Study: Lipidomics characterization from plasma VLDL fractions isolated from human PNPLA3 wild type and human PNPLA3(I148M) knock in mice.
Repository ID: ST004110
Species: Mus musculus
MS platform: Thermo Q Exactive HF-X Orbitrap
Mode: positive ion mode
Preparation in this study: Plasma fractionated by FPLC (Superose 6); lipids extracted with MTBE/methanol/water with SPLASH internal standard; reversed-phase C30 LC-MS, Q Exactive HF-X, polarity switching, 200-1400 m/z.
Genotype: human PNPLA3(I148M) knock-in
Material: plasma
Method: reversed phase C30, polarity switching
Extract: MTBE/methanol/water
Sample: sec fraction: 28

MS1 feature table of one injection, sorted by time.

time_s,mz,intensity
866,323.2984,1.9e5
867,1158.0139,7.2e5
867,1067.9448,6.1e5
867,1041.9281,5.7e5
867,748.5860,4.4e5
867,1053.9292,3.9e5
867,1003.8422,3.6e5
867,237.1708,3.0e5
867,217.1047,2.3e5
867,246.2214,2.2e5
867,251.4593,2.0e5
867,251.4662,1.9e5
867,207.1601,1.9e5
868,1021.8323,1.2e6
868,745.5571,2.5e5
868,672.5270,1.9e5
868,981.8608,5.9e5
868,849.6206,4.8e5
868,245.9637,3.0e5
869,1051.9733,3.5e5
869,984.8181,3.2e5
869,246.2148,2.9e5
870,227.0704,8.7e5
870,815.6251,6.5e5
870,786.2099,5.6e5
870,817.5759,5.4e5
870,684.6127,4.0e5
870,744.5548,3.8e5
871,824.5556,1.2e6
871,810.0937,9.2e5
871,830.6378,8.0e5
871,224.9425,6.1e5
871,877.5744,4.1e5
871,658.5969,3.3e5
871,377.3259,3.2e5
872,1190.3911,9.4e5
872,805.5761,8.8e5
872,972.7145,3.6e5
873,412.7776,1.1e6
873,799.0945,9.3e5
